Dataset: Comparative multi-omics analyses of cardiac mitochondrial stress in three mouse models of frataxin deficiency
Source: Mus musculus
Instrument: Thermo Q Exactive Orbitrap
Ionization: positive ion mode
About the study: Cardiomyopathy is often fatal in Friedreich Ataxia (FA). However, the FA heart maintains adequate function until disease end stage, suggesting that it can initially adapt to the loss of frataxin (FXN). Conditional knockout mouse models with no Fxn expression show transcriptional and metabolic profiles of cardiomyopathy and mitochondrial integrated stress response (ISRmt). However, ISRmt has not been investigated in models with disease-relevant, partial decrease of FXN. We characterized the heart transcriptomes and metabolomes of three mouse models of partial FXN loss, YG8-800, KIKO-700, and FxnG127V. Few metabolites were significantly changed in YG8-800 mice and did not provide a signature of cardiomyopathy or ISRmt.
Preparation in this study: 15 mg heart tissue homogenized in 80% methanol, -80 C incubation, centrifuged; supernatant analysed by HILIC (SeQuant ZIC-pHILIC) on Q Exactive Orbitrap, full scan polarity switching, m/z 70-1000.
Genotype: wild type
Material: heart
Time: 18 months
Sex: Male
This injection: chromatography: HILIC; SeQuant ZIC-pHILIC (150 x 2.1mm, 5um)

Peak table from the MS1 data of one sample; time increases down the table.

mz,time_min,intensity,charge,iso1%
140.070,5.12,2.8e4,-,-
373.322,5.12,2.6e4,-,-
172.094,5.14,1.6e5,-,-
123.092,5.14,4.4e4,-,-
188.107,5.14,2.6e4,-,-
140.002,5.17,2.0e5,-,-
85.028,5.17,7.0e4,-,-
192.087,5.17,3.6e4,-,-
247.004,5.17,3.3e4,-,-
210.112,5.17,2.7e4,-,-
312.111,5.17,2.7e4,-,-
176.082,5.17,2.6e4,-,-
220.170,5.17,2.6e4,-,-
360.191,5.17,2.5e4,-,-
475.197,5.19,1.5e5,1,28
83.058,5.19,5.1e4,-,-
383.054,5.19,3.0e4,-,-
232.145,5.21,2.4e5,-,-
268.162,5.21,3.2e4,-,-
192.944,5.21,2.8e4,-,-
227.061,5.21,2.5e4,-,-
232.167,5.23,3.3e5,-,-
254.136,5.23,3.2e5,1,13
235.162,5.23,5.2e4,-,-
71.049,5.23,3.6e4,-,-
240.233,5.23,3.2e4,-,-
294.100,5.23,2.9e4,-,-
233.152,5.25,1.8e5,-,-
208.118,5.25,3.8e4,-,-
140.069,5.25,2.8e4,-,-
427.005,5.27,1.1e5,-,-
353.069,5.27,5.2e4,-,-
268.140,5.27,4.5e4,-,-
408.053,5.29,4.2e4,-,-
73.028,5.29,3.9e4,-,-
104.071,5.31,2.8e5,-,-
454.024,5.31,8.3e4,-,-
218.186,5.31,6.8e4,-,-
268.128,5.33,2.2e5,-,-
609.125,5.33,2.0e5,-,-
178.072,5.33,7.2e4,-,-
331.112,5.33,5.5e4,-,-
429.002,5.33,5.0e4,-,-
367.076,5.33,4.8e4,-,-
373.079,5.33,4.3e4,-,-
238.051,5.33,4.1e4,-,-
637.145,5.33,3.9e4,-,-
119.035,5.35,1.1e5,-,-
424.031,5.35,1.1e5,-,-
227.223,5.35,8.6e4,-,-
451.050,5.35,8.2e4,-,-
611.121,5.35,7.9e4,-,-
399.986,5.35,7.0e4,-,-
136.056,5.35,6.9e4,-,-
401.983,5.35,5.5e4,-,-
275.103,5.35,4.4e4,-,-
429.080,5.35,3.8e4,-,-
211.997,5.35,3.8e4,-,-
140.071,5.35,3.8e4,-,-
268.132,5.37,1.9e5,-,-
268.072,5.37,1.4e5,-,-
557.167,5.37,1.2e5,1,45
204.123,5.37,1.1e5,-,-
162.112,5.37,8.7e4,-,-
154.060,5.37,7.1e4,-,-
182.190,5.37,4.5e4,-,-
661.200,5.37,4.0e4,-,-
164.107,5.37,3.9e4,-,-
184.073,5.37,3.6e4,-,-
479.192,5.39,2.6e5,1,22
410.073,5.39,2.0e5,1,28
448.075,5.39,1.3e5,-,-
573.148,5.39,1.2e5,-,-
617.191,5.39,8.7e4,1,23
388.054,5.39,7.1e4,-,-
136.055,5.39,5.5e4,-,-
248.164,5.39,4.6e4,-,-
394.095,5.39,3.9e4,-,-
133.049,5.39,2.9e4,-,-
186.074,5.41,3.5e5,-,-
146.165,5.41,2.9e5,-,-
633.169,5.41,2.8e5,1,18
164.092,5.41,2.2e5,-,-
160.062,5.41,1.5e5,-,-
215.223,5.41,1.3e5,-,-
291.089,5.41,1.2e5,-,-
684.202,5.41,8.9e4,-,-
180.102,5.41,8.9e4,-,-
309.131,5.41,7.8e4,-,-
610.127,5.41,6.4e4,-,-
203.223,5.41,6.0e4,-,-
269.173,5.41,5.2e4,-,-
140.143,5.41,4.7e4,-,-
112.087,5.41,4.4e4,-,-
435.072,5.41,4.2e4,-,-
201.123,5.41,3.6e4,-,-
138.069,5.41,2.9e4,-,-
177.088,5.43,2.2e5,-,-
330.203,5.43,8.9e4,-,-
80.948,5.43,8.1e4,-,-
323.121,5.43,6.3e4,-,-
413.103,5.43,6.0e4,-,-
190.107,5.43,5.7e4,-,-
131.118,5.43,5.4e4,-,-
250.051,5.43,5.2e4,-,-
73.028,5.43,5.2e4,-,-
172.112,5.43,4.6e4,-,-
391.121,5.43,4.3e4,-,-
141.113,5.43,4.2e4,-,-
261.120,5.43,3.6e4,-,-
158.165,5.45,2.2e5,-,-
139.050,5.45,2.0e5,-,-
636.143,5.45,1.4e5,-,-
279.155,5.45,9.2e4,-,-
84.057,5.45,6.6e4,-,-
405.036,5.45,4.9e4,-,-
178.107,5.45,3.8e4,-,-
389.058,5.45,3.5e4,-,-
71.012,5.45,3.4e4,-,-
129.139,5.45,3.4e4,-,-
175.119,5.45,3.3e4,-,-
164.056,5.45,3.3e4,-,-
122.547,5.47,9.5e4,-,-
246.171,5.47,8.2e4,-,-
280.090,5.47,4.4e4,-,-
135.055,5.47,3.5e4,-,-
400.197,5.47,3.4e4,-,-
167.118,5.47,3.1e4,-,-
366.072,5.49,2.3e5,-,-
160.097,5.49,4.5e4,-,-
426.027,5.49,4.3e4,-,-
203.126,5.49,3.1e4,-,-
294.101,5.49,3.1e4,-,-
432.055,5.49,3.0e4,-,-
312.111,5.49,2.7e4,-,-
190.020,5.49,2.7e4,-,-
372.076,5.51,1.6e5,-,-
326.207,5.51,1.2e5,-,-
136.056,5.51,1.2e5,-,-
214.144,5.51,5.0e4,-,-
387.070,5.51,4.0e4,-,-
761.220,5.51,3.8e4,-,-
449.079,5.51,2.6e4,-,-
119.090,5.53,9.2e4,-,-
301.138,5.53,4.5e4,-,-
257.113,5.53,3.8e4,-,-
317.131,5.53,3.3e4,-,-
277.201,5.53,3.2e4,-,-
142.061,5.53,2.5e4,-,-
137.059,5.56,3.3e5,-,-
274.089,5.56,2.5e5,1,12
206.102,5.56,1.4e5,-,-
117.139,5.56,1.1e5,-,-
353.069,5.56,3.8e4,-,-
178.086,5.56,2.9e4,-,-
192.138,5.58,3.0e4,-,-
180.077,5.58,2.6e4,-,-
176.139,5.60,1.5e5,-,-
212.059,5.60,1.1e5,-,-
188.092,5.60,8.1e4,-,-
290.196,5.60,7.8e4,-,-
270.155,5.60,7.4e4,-,-
136.069,5.60,5.1e4,-,-
114.061,5.60,4.0e4,-,-
153.090,5.60,3.1e4,-,-
201.087,5.60,2.8e4,-,-
117.114,5.60,2.6e4,-,-
136.067,5.62,1.0e5,-,-
237.168,5.62,7.9e4,-,-
224.165,5.62,6.4e4,-,-
196.097,5.62,5.9e4,-,-
253.128,5.62,5.3e4,-,-
162.076,5.62,2.9e4,-,-
158.044,5.62,2.9e4,-,-
136.058,5.64,7.8e4,-,-
141.102,5.64,2.5e4,-,-
252.108,5.66,8.2e4,-,-
298.186,5.66,7.1e4,-,-
220.064,5.66,7.1e4,-,-
275.110,5.68,9.0e4,-,-
192.102,5.68,8.4e4,-,-
300.192,5.68,4.8e4,-,-
274.165,5.73,7.7e4,-,-
181.097,5.73,3.4e4,-,-
266.006,5.73,3.3e4,-,-
218.046,5.73,2.6e4,-,-
183.025,5.75,3.5e4,-,-
114.062,5.77,1.5e5,-,-
177.075,5.77,1.1e5,-,-
173.092,5.77,3.4e4,-,-
170.118,5.77,3.2e4,-,-
172.116,5.77,3.0e4,-,-
220.971,5.77,2.9e4,-,-
259.190,5.77,2.5e4,-,-
196.064,5.79,1.9e5,-,-
198.011,5.79,6.2e4,-,-
238.987,5.79,4.4e4,-,-
126.022,5.79,3.8e4,-,-
293.074,5.79,3.2e4,-,-
148.061,5.79,2.8e4,-,-
